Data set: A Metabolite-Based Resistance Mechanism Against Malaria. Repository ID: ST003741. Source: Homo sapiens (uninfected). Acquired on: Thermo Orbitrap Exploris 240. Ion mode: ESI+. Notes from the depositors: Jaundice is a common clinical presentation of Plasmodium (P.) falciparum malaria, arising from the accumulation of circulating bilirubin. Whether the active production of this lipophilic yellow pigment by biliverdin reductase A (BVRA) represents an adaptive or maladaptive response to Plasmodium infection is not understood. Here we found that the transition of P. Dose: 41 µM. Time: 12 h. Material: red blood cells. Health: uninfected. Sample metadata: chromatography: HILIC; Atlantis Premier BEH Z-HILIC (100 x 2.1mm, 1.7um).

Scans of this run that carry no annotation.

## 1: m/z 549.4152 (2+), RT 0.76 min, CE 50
Ion m/z|Abund
814.1848|730
646.3708|886
632.7932|771
608.5715|795
228.4158|999

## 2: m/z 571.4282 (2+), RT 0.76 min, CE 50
Ion m/z|Abund
601.5776|999
479.9257|815
451.2305|868
157.8670|787
133.0859|986

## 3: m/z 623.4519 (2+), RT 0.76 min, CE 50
Ion m/z|Abund
1077.5818|846
676.2986|739
507.8596|905
493.4062|866
421.2053|685
415.1593|739
373.1030|807
327.3145|753
244.6779|813
175.6402|809
133.0864|999

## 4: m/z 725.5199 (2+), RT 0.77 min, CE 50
Ion m/z|Abund
749.5256|991
655.3871|940
430.2342|906
321.0827|999
153.5578|856

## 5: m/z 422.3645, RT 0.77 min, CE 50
Ion m/z|Abund
283.7113|999
221.5276|783
163.6693|816
96.6142|746
74.6939|758
70.4309|750
65.0666|761
57.0701|990

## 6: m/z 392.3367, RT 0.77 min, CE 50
Ion m/z|Abund
227.9360|352
105.7227|330
88.8969|345
87.0441|999
67.6325|343
66.8593|304

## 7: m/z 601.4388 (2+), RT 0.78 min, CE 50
Ion m/z|Abund
754.3583|999
228.4359|854
176.2406|796

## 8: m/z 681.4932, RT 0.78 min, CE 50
Ion m/z|Abund
300.6913|311
228.4300|330
133.0859|385
131.4441|296
89.0599|999

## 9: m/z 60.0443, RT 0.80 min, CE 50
Ion m/z|Abund
60.0444|999
43.0178|377

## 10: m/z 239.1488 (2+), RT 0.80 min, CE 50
Ion m/z|Abund
193.0057|97
133.0856|166
107.2808|100
95.8504|112
89.0597|999
67.5999|118

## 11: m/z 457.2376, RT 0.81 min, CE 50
Ion m/z|Abund
317.3839|200
300.2854|205
137.8675|173
119.0854|999

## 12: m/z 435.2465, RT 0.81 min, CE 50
Ion m/z|Abund
212.2618|999
61.9203|933
51.5148|910

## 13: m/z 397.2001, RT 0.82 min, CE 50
Ion m/z|Abund
119.0855|999
69.0338|42

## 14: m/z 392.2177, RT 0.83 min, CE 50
Ion m/z|Abund
318.5117|938
221.4933|999
122.0201|859
76.6060|975

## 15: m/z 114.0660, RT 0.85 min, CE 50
Ion m/z|Abund
114.0664|924
72.0805|112
44.0494|999
41.0383|72

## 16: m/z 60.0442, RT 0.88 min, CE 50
Ion m/z|Abund
60.0443|999
43.0178|319

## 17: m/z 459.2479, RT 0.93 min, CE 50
Ion m/z|Abund
137.1557|294
119.0859|999

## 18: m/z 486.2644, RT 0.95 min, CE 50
Ion m/z|Abund
338.1897|406
162.1789|380
86.0964|999
85.0294|362

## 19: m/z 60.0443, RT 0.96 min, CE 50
Ion m/z|Abund
60.0443|999
43.0178|367

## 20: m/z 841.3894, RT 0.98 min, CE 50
Ion m/z|Abund
839.8240|295
839.4703|279
820.4878|350
813.4270|507
795.4302|295
772.4230|483
768.4427|410
767.4473|999
749.4407|508
726.3660|292
667.3511|206
656.3651|514
655.3577|501
654.3640|891
653.3649|401
652.3483|268
637.3333|487
636.8399|226
621.3475|315
612.3734|242
610.3269|287
607.3566|271
554.2969|406
553.3085|482
546.2606|279
538.2217|391
528.2709|180
524.2447|303
476.2679|226
467.1913|344
466.2805|213
453.2124|289
407.2096|230
405.2306|230
400.1632|254

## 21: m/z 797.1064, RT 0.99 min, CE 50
Ion m/z|Abund
794.7393|270
772.9279|220
772.4221|228
768.4492|337
767.4456|565
756.0669|219
737.3991|251
734.4200|258
693.3834|233
669.3441|175
655.3600|429
654.3553|999
637.3251|260
626.3610|178
619.0002|193
553.3064|317
546.2477|193
538.2303|332
524.2426|231
467.1849|230
445.2087|181

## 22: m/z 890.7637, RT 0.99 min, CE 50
Ion m/z|Abund
887.7798|250
887.4725|233
866.5155|370
820.4804|251
813.4387|180
807.4393|230
806.4144|288
795.4363|213
772.4287|197
768.4524|387
767.4436|999
750.4356|241
749.4487|300
721.3884|178
711.3668|171
693.3806|169
655.3582|306
654.3600|645
637.3303|345
636.8447|166
592.3218|187
589.3278|175
587.3398|161
553.3110|368
546.2630|215
524.2462|188
467.1895|340
466.2782|171
405.2256|178
400.1614|183

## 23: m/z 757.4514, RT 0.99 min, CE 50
Ion m/z|Abund
755.4110|739
693.3874|674
654.3603|999
636.8431|598
467.1973|552
420.5107|576
406.3359|523

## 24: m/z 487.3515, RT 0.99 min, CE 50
Ion m/z|Abund
463.9155|942
315.7546|987
83.0572|898
61.9028|999

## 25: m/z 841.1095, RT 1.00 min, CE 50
Ion m/z|Abund
820.4796|258
813.4271|307
778.4366|293
773.4272|354
772.4221|302
768.4506|373
767.4406|950
749.4379|277
679.3509|193
655.3620|246
654.3657|999
582.2971|196
553.3135|474
538.2247|300
476.2639|227
467.1863|305
449.2538|268
445.2119|216
425.2173|201

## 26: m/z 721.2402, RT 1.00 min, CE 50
Ion m/z|Abund
667.3688|999
451.1167|881

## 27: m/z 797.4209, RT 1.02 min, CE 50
Ion m/z|Abund
767.4400|779
734.1641|440
654.3586|999
400.1620|435

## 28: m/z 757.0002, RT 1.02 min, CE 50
Ion m/z|Abund
753.0560|999

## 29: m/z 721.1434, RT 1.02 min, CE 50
Ion m/z|Abund
691.1709|999
623.6080|986

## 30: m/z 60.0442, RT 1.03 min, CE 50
Ion m/z|Abund
60.0443|999
43.0178|376
42.0338|21

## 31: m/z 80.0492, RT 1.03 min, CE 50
Ion m/z|Abund
80.0494|999
40.0977|37

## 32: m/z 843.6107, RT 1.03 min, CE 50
Ion m/z|Abund
179.8238|254
120.0809|387
115.1110|244
110.0713|999

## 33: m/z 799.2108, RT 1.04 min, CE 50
Ion m/z|Abund
374.1115|358
365.9326|353
347.3832|345
328.8036|336
140.8637|327
119.8942|377
110.9042|336
110.0717|999
86.0965|410
84.0810|663

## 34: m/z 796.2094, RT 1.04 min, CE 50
Ion m/z|Abund
764.0461|656
427.4015|584
299.3605|570
188.8821|566
120.0810|599
110.0710|999
84.0808|650

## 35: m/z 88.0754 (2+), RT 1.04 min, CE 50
Ion m/z|Abund
143.7836|59
101.5005|59
88.0756|999
71.0495|85
70.0651|616
62.6312|66
56.2361|54
43.0179|200

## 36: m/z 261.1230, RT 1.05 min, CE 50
Ion m/z|Abund
261.1232|999
165.7023|183
158.0602|568
135.3511|184
133.3005|217
130.0652|331
81.7179|159
62.5450|183

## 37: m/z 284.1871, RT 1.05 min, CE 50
Ion m/z|Abund
174.4209|999
85.6712|952
54.3036|948

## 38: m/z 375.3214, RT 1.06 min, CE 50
Ion m/z|Abund
323.4591|865
117.3786|999
59.9871|791

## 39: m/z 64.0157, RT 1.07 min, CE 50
Ion m/z|Abund
49.3384|999
42.3941|931
41.5765|912

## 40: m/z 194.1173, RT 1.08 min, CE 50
Ion m/z|Abund
194.1179|576
135.0439|999
107.0489|239
97.1061|101
58.0651|198
